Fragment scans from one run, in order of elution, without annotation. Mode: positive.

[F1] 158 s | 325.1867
mz,intensity
120.080,48
129.102,29
158.093,21
175.119,100
185.164,53
191.077,31
217.098,31
263.107,19
273.118,71
290.142,20

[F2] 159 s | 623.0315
mz,intensity
331.952,14
393.969,26
413.977,15
415.972,15
455.987,19
475.993,22
477.989,40
540.006,100
558.016,34
623.032,86

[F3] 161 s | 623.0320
mz,intensity
331.952,13
393.970,23
413.978,14
415.972,13
455.988,22
475.993,20
477.987,33
540.005,100
558.016,32
623.032,98

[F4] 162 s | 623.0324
mz,intensity
331.952,13
393.970,22
413.976,16
415.973,16
455.986,21
475.993,24
477.988,39
540.006,100
558.017,34
623.032,83

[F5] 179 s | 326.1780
mz,intensity
120.080,71
132.011,34
137.107,20
144.082,19
146.060,77
159.091,21
170.059,82
188.072,100
189.070,19
250.107,29

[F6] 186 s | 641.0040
mz,intensity
171.115,20
215.139,100
229.158,17
311.172,42
314.203,14
315.168,16
400.252,25
410.241,37
428.251,31
602.023,29

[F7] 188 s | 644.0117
mz,intensity
143.118,31
171.113,31
197.167,18
203.100,24
215.138,100
216.143,22
311.169,31
328.186,17
329.181,17
410.241,33

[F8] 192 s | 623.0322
mz,intensity
331.953,14
393.969,25
413.975,15
415.971,15
455.987,22
475.994,25
477.990,41
540.006,100
558.018,33
623.032,89

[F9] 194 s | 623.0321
mz,intensity
331.953,14
393.970,24
413.976,18
415.970,14
455.988,20
475.993,23
477.988,40
540.006,100
558.017,33
623.032,87

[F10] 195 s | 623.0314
mz,intensity
393.969,20
413.975,14
415.973,15
455.986,20
475.992,22
477.989,39
540.006,100
541.009,12
558.016,33
623.032,89

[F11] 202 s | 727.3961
mz,intensity
155.082,55
214.082,32
232.092,28
240.171,21
268.165,100
269.163,25
317.182,31
383.228,91
384.231,20
612.339,24

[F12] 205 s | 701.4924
mz,intensity
701.494,100

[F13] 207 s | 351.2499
mz,intensity
114.092,100
141.098,13
159.095,14
169.096,72
188.072,27
209.164,15
228.162,24
283.136,69
322.249,17
351.246,14

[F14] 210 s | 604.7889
mz,intensity
188.071,12
205.098,16
255.111,3
283.137,4
302.149,100
303.152,18
440.224,7
495.177,4
512.207,20
513.214,6

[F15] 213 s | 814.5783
mz,intensity
415.775,1
793.606,1
814.580,100

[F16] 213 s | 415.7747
mz,intensity
114.093,4
237.147,3
246.146,3
293.684,9
294.188,5
302.147,3
350.231,4
350.730,3
406.774,4
415.775,100

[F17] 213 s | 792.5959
mz,intensity
209.166,12
228.162,7
322.249,9
341.243,5
435.334,10
661.507,7
679.524,3
774.588,26
775.593,15
792.598,100

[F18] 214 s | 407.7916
mz,intensity
114.092,100
141.110,7
188.065,6
209.169,9
225.160,6
227.185,8
228.130,6
342.742,7
398.785,8
407.786,9

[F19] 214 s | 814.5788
mz,intensity
261.137,1
398.164,1
793.622,1
794.605,1
814.578,100

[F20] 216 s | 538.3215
mz,intensity
106.051,100
169.133,9
197.129,12
201.101,9
211.148,17
217.193,10
235.205,8
322.237,19
340.158,8
340.248,50

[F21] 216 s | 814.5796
mz,intensity
185.101,6
196.112,7
266.077,6
302.150,12
303.164,6
381.140,7
623.617,8
644.021,8
715.172,6
814.584,100

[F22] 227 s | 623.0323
mz,intensity
331.953,12
393.971,24
413.975,15
415.973,14
455.987,21
475.992,21
477.989,41
540.006,100
558.016,33
623.032,87

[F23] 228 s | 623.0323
mz,intensity
393.969,26
413.975,17
415.973,15
455.987,20
475.994,25
477.989,36
540.006,100
541.009,13
558.016,34
623.032,91

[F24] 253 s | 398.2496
mz,intensity
115.936,9
128.033,12
151.981,9
291.943,9
293.205,37
311.215,22
324.171,10
336.247,11
380.241,49
398.248,100

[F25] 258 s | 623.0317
mz,intensity
331.955,12
393.971,24
413.976,15
415.972,15
455.988,22
475.995,25
477.987,37
540.006,100
558.018,35
623.033,83

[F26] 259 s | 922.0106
mz,intensity
216.135,7
235.116,5
545.309,4
789.991,6
830.058,4
835.733,4
919.104,16
919.439,6
920.492,4
922.013,100

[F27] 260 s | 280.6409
mz,intensity
95.087,13
174.004,51
192.017,100
198.029,13
204.016,34
210.028,76
222.030,32
240.039,19
256.125,13
270.102,19

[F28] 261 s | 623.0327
mz,intensity
331.953,14
393.970,25
413.976,15
415.973,14
455.989,19
475.994,22
477.989,38
540.005,100
558.018,31
623.032,84

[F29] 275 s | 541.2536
mz,intensity
120.067,16
136.075,9
357.277,13
358.283,12
364.213,9
526.759,12
532.242,11
532.750,25
533.254,13
541.254,100

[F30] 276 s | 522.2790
mz,intensity
106.050,12
136.077,100
137.079,15
167.041,12
184.205,82
209.192,15
212.105,35
250.121,14
278.114,27
299.129,13

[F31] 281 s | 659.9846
mz,intensity
128.018,6
303.068,19
396.269,7
571.317,6
596.341,15
602.020,14
640.331,10
641.332,6
658.271,8
658.340,100

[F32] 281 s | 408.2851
mz,intensity
163.127,4
275.248,6
301.224,5
303.243,100
304.245,14
305.253,4
321.251,10
408.285,15

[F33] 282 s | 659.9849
mz,intensity
142.052,11
303.065,17
378.249,21
397.274,9
557.267,9
596.332,21
597.349,11
614.317,9
658.274,13
658.343,100

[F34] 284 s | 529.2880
mz,intensity
136.076,100
198.221,76
212.101,25
233.091,22
243.107,12
250.116,10
261.087,17
278.113,25
299.135,22
392.155,15

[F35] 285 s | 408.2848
mz,intensity
131.088,7
192.054,6
219.103,8
275.252,9
287.207,6
289.140,7
303.243,100
304.242,14
321.260,13
408.286,14

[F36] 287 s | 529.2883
mz,intensity
136.076,100
198.222,64
209.093,22
212.103,47
233.091,33
250.116,26
278.111,36
281.124,21
285.257,22
327.261,20

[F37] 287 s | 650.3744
mz,intensity
102.059,11
120.067,100
135.119,9
137.130,12
251.240,10
352.280,14
353.252,10
370.258,15
370.294,69
371.290,17

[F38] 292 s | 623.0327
mz,intensity
331.953,13
393.969,27
413.977,16
415.972,13
455.987,22
475.993,20
477.990,40
540.005,100
558.016,31
623.032,87

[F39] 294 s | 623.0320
mz,intensity
393.969,26
413.975,15
415.971,15
455.987,19
475.993,24
477.989,43
540.005,100
541.009,12
558.017,36
623.032,82

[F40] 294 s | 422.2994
mz,intensity
120.062,5
275.250,10
276.246,5
303.243,100
304.244,25
321.253,13
360.306,14
404.282,5
405.288,6
422.299,24

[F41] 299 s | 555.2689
mz,intensity
212.238,9
238.242,7
280.945,7
291.108,8
346.114,8
395.125,10
546.257,8
546.759,11
547.267,16
555.266,100

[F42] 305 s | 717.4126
mz,intensity
115.086,39
198.121,26
226.118,100
233.150,71
327.163,27
343.196,31
394.157,26
441.235,34
458.261,86
607.308,33

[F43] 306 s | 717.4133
mz,intensity
115.087,24
198.129,21
215.138,20
226.116,88
233.152,54
343.195,19
440.255,26
441.230,25
458.259,100
607.305,31

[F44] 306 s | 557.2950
mz,intensity
183.148,3
243.051,5
285.057,13
286.056,3
295.219,2
303.069,32
304.063,3
337.227,4
473.240,3
557.292,100

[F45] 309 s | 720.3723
mz,intensity
102.051,9
115.089,25
226.119,13
233.147,18
458.264,16
520.744,13
542.759,21
698.347,12
698.865,13
720.376,100

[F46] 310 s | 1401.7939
mz,intensity
115.089,16
226.119,34
327.164,25
356.239,12
461.239,13
558.287,17
932.469,37
933.472,23
1046.556,12
1401.798,100

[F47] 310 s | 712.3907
mz,intensity
102.057,86
115.088,100
209.188,16
226.119,59
226.216,52
328.248,44
356.240,45
492.307,14
526.264,15
712.387,27

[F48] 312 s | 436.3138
mz,intensity
120.066,8
289.259,10
317.257,100
318.261,27
335.269,15
336.273,5
374.276,3
374.316,10
418.307,4
436.315,10

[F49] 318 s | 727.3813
mz,intensity
115.087,11
226.118,29
233.152,17
458.262,30
459.264,11
520.742,10
607.309,12
705.871,13
718.879,8
727.382,100

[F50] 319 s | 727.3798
mz,intensity
115.089,44
226.118,80
233.148,39
327.167,24
384.271,30
441.235,20
458.259,100
459.263,22
607.315,20
727.380,67

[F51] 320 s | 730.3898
mz,intensity
115.087,19
226.114,15
520.730,15
542.752,22
718.379,13
727.383,100
727.882,87
728.385,72
728.889,16
730.383,29

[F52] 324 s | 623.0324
mz,intensity
393.970,23
413.976,18
415.974,15
455.987,23
475.993,25
477.989,39
540.006,100
541.010,12
558.017,34
623.033,91

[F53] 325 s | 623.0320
mz,intensity
331.955,15
393.971,24
413.977,15
415.973,14
455.987,23
475.993,24
477.988,38
540.005,100
558.016,35
623.032,89

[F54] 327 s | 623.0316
mz,intensity
331.952,14
393.970,23
413.975,14
415.972,15
455.985,22
475.994,22
477.990,40
540.004,100
558.016,31
623.030,83

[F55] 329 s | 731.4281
mz,intensity
115.087,50
198.120,44
226.116,87
233.150,34
254.248,24
327.165,30
441.237,41
458.257,100
607.312,38
712.877,24

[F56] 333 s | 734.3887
mz,intensity
102.053,12
226.121,19
485.721,11
521.239,9
542.745,9
622.029,17
703.864,10
712.381,11
725.406,12
734.388,100

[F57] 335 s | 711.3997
mz,intensity
102.058,60
115.088,100
187.142,19
198.125,18
226.119,86
326.265,16
327.163,17
354.263,58
490.321,29
711.403,44

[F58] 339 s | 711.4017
mz,intensity
102.057,53
115.087,100
198.123,15
226.119,85
326.270,22
354.262,31
355.268,16
490.324,29
491.322,14
711.404,20

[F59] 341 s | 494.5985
mz,intensity
102.057,100
209.089,15
226.122,12
268.255,16
352.287,14
411.167,13
446.184,17
463.707,14
485.716,12
491.191,12

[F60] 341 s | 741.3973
mz,intensity
115.086,35
169.142,12
226.119,47
420.272,12
458.259,38
486.176,11
542.759,13
711.374,10
719.895,20
741.390,100

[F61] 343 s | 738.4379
mz,intensity
102.056,29
115.089,20
185.130,20
226.118,100
227.120,19
233.157,17
441.231,23
458.262,50
459.260,20
607.309,19

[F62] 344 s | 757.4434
mz,intensity
115.089,20
185.130,41
186.133,8
198.125,35
226.119,100
227.125,12
309.155,21
310.143,9
327.163,20
757.449,10

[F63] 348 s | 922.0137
mz,intensity
102.057,6
133.977,5
191.031,5
226.118,6
437.185,8
462.036,4
635.337,4
745.850,5
790.002,11
922.015,100

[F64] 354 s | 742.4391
mz,intensity
115.088,22
185.129,37
198.123,27
226.119,100
227.118,10
282.279,8
309.156,11
327.163,16
740.420,9
742.432,11

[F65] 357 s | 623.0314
mz,intensity
331.952,10
393.969,22
413.976,12
415.973,16
455.989,19
475.992,21
477.988,40
540.005,100
558.016,30
623.032,93

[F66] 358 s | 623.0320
mz,intensity
331.954,13
393.971,25
413.976,15
415.971,13
455.988,22
475.993,23
477.988,35
540.006,100
558.016,35
623.032,95

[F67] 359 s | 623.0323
mz,intensity
393.970,26
413.976,15
415.972,13
455.986,19
475.993,26
477.989,39
540.006,100
541.008,14
558.016,34
623.031,98

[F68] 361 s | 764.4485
mz,intensity
115.088,37
185.129,47
186.133,11
187.144,17
198.122,25
226.118,100
227.120,16
309.154,13
327.163,30
764.456,15

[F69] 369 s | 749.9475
mz,intensity
102.056,14
115.084,18
140.112,13
185.127,64
186.130,10
198.124,34
226.118,100
309.131,12
309.158,24
327.168,27

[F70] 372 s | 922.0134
mz,intensity
132.987,5
175.954,4
209.112,4
305.242,4
444.140,5
644.014,13
716.158,4
737.130,4
750.239,4
922.009,100

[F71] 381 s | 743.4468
mz,intensity
102.056,33
115.089,48
187.140,18
198.120,22
226.118,100
227.122,13
231.096,18
310.309,20
412.339,13
440.335,34

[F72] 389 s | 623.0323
mz,intensity
331.953,14
393.970,23
413.974,16
415.971,16
455.987,21
475.992,23
477.988,42
540.006,100
558.016,34
623.031,82

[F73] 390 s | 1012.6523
mz,intensity
199.178,13
227.174,28
328.209,69
329.212,16
441.291,100
442.291,18
554.376,65
555.381,16
685.451,32
686.451,15

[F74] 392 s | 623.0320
mz,intensity
331.954,14
393.969,33
413.974,17
415.972,13
455.986,23
475.994,21
477.988,41
540.007,100
558.017,30
623.031,79

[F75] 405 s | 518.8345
mz,intensity
130.051,36
227.173,45
236.033,39
277.141,42
309.117,40
352.207,100
361.208,54
377.314,37
423.174,42
517.287,37

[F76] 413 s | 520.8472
mz,intensity
102.057,49
185.166,33
199.179,95
201.120,61
226.217,71
227.174,79
328.185,47
356.243,100
441.272,34
469.327,42

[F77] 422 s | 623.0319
mz,intensity
331.953,10
393.970,24
413.975,15
415.972,18
455.985,22
475.993,25
477.991,42
540.006,100
558.017,34
623.034,87

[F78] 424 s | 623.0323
mz,intensity
393.969,26
413.976,17
415.972,15
455.987,20
475.991,24
477.988,41
540.005,100
541.009,14
558.016,32
623.030,87

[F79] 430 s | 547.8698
mz,intensity
102.056,100
186.146,43
199.182,40
201.122,29
215.103,38
226.215,59
328.186,70
328.250,39
356.243,82
414.259,36

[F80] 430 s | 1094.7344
mz,intensity
186.148,30
227.174,36
328.184,35
356.240,100
441.270,85
442.269,23
469.328,83
470.334,29
582.410,33
1094.734,38

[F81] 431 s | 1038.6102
mz,intensity
227.177,6
656.440,5
696.422,6
697.430,7
1016.584,6
1016.639,8
1017.637,16
1020.591,11
1021.621,5
1038.613,100

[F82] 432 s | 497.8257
mz,intensity
181.159,86
185.162,35
199.179,89
201.124,96
227.176,100
229.117,44
310.200,48
328.195,45
342.203,39
441.276,35

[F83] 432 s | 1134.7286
mz,intensity
356.252,5
442.273,5
746.511,5
747.502,5
779.491,19
780.504,9
818.490,25
819.490,10
820.494,5
1134.739,100

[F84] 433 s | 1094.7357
mz,intensity
227.174,40
328.184,27
356.245,64
414.257,31
441.271,100
442.276,28
469.326,59
582.417,52
1060.606,28
1094.743,29

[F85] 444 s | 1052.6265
mz,intensity
227.173,12
441.272,10
729.422,10
1009.678,9
1030.641,11
1031.660,13
1034.613,12
1048.604,12
1049.652,9
1052.629,100

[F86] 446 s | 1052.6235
mz,intensity
199.174,9
414.269,10
441.273,13
580.412,9
1009.685,10
1034.611,19
1035.616,14
1048.603,20
1049.628,9
1052.627,100

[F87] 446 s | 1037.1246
mz,intensity
227.175,8
324.214,11
328.188,9
441.278,11
685.453,20
1008.679,9
1031.652,20
1032.646,100
1033.653,61
1034.661,11

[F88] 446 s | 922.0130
mz,intensity
121.062,8
201.121,7
239.232,8
242.847,8
267.146,7
297.134,7
537.398,7
537.487,21
667.432,6
922.019,100

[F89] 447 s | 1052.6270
mz,intensity
223.102,7
426.219,8
711.436,15
712.466,10
809.435,7
954.615,9
1030.668,7
1034.609,14
1035.621,10
1052.625,100

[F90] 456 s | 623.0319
mz,intensity
331.951,11
393.969,25
413.976,15
415.970,14
455.986,17
475.992,22
477.989,41
540.006,100
558.016,31
623.033,92

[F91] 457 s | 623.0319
mz,intensity
331.953,13
393.967,25
413.975,17
415.970,17
455.985,23
475.991,19
477.989,41
540.005,100
558.016,31
623.031,89

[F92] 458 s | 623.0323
mz,intensity
393.971,22
413.977,14
415.970,14
455.986,18
475.994,20
477.989,34
540.006,100
541.013,12
558.017,32
623.033,80

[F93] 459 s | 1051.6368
mz,intensity
328.190,11
441.272,17
582.398,12
685.450,28
686.451,10
1022.677,35
1023.669,17
1046.664,80
1047.670,100
1048.685,37

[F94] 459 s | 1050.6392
mz,intensity
441.272,5
685.452,8
686.447,4
1023.688,3
1045.664,52
1046.667,100
1047.673,39
1048.669,10

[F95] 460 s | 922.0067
mz,intensity
203.130,8
301.118,20
302.118,8
338.235,9
523.467,56
524.472,14
582.414,12
823.565,11
823.600,9
922.015,100

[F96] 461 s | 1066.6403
mz,intensity
370.137,7
725.470,10
840.436,7
1022.675,10
1032.664,8
1044.652,9
1045.650,8
1049.628,8
1062.644,7
1066.640,100

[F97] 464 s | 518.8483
mz,intensity
102.056,24
130.051,18
199.180,100
201.123,48
227.175,66
229.120,20
245.184,23
338.231,34
342.198,54
356.239,26

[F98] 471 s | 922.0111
mz,intensity
123.120,7
207.207,7
231.168,10
301.122,15
328.178,7
371.163,9
509.444,7
523.467,64
524.466,13
922.010,100

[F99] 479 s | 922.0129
mz,intensity
137.061,8
221.225,7
327.136,5
509.476,5
523.465,12
524.470,17
551.498,6
677.970,6
790.001,8
922.011,100

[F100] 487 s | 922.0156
mz,intensity
133.978,5
184.885,5
244.178,5
322.949,5
397.178,5
523.469,13
551.492,7
565.981,5
567.189,6
922.007,100

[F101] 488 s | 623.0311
mz,intensity
331.955,16
393.969,26
413.976,17
415.973,13
455.985,23
475.994,28
477.989,35
540.008,100
558.017,35
623.034,99

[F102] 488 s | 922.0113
mz,intensity
186.106,5
247.171,4
315.963,5
346.786,6
381.282,4
475.203,4
489.727,6
523.465,19
551.505,10
922.009,100

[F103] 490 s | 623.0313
mz,intensity
331.954,14
393.971,23
413.976,15
415.974,14
455.986,22
475.994,28
477.990,45
540.007,100
558.017,34
623.032,81

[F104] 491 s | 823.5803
mz,intensity
95.089,11
175.145,8
239.239,10
283.108,13
301.115,26
500.346,8
523.473,100
524.475,34
525.474,11
823.592,20

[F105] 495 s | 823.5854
mz,intensity
129.101,8
225.223,16
237.101,8
239.237,8
267.903,8
284.093,7
301.114,20
523.471,100
524.479,49
823.582,10

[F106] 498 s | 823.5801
mz,intensity
109.101,14
111.118,16
176.059,7
283.105,10
301.111,17
523.415,7
523.467,100
524.476,49
525.476,7
823.591,8

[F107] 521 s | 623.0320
mz,intensity
331.951,12
393.970,31
413.978,22
415.972,18
455.985,23
475.994,24
477.987,39
540.006,100
558.016,33
623.031,95

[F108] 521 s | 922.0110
mz,intensity
190.893,8
259.130,7
284.810,12
415.176,7
416.178,8
417.175,9
472.233,12
523.479,10
620.290,8
922.011,100

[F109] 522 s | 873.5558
mz,intensity
124.093,4
284.089,3
285.810,4
301.117,3
309.130,4
537.492,5
631.346,12
632.343,4
645.352,4
873.553,100

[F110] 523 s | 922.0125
mz,intensity
415.175,100
416.176,56
471.237,77
472.238,57
527.298,69
528.302,57
529.306,17
563.230,27
581.237,16
922.013,45

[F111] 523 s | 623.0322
mz,intensity
393.971,23
413.975,16
415.969,17
455.984,18
475.991,26
477.988,42
540.005,100
541.011,13
558.018,31
623.032,79

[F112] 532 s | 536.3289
mz,intensity
253.042,98
254.044,13
271.052,7
282.279,11
309.104,100
310.109,19
327.118,7
365.167,86
366.170,23
421.233,11

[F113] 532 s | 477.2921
mz,intensity
147.118,11
148.122,3
253.043,100
254.043,15
271.052,6
309.103,46
310.108,9
327.116,3
365.170,18
366.167,5

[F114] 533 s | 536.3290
mz,intensity
253.042,99
254.046,17
271.049,12
282.277,25
309.106,100
310.106,15
327.116,8
365.170,65
366.172,22
421.220,8

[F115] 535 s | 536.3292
mz,intensity
253.042,73
254.045,15
271.054,14
282.279,56
283.274,12
309.101,100
327.113,12
365.166,83
366.170,22
421.229,14

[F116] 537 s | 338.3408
mz,intensity
95.086,63
97.065,100
97.101,73
121.105,76
134.075,74
160.124,60
254.144,75
256.264,93
321.314,74
336.232,59

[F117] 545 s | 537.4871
mz,intensity
109.101,17
165.168,10
253.049,11
282.277,100
299.303,13
309.103,18
365.167,20
366.154,9
381.801,9
537.480,24

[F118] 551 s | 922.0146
mz,intensity
111.118,6
165.038,6
166.096,6
313.270,13
321.161,6
359.044,6
508.034,6
611.488,6
756.015,6
922.010,100

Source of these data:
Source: Bacillus subtilis
Acquired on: maXis
Genotype: morphotype T
Strain: EA-CB0015
Study: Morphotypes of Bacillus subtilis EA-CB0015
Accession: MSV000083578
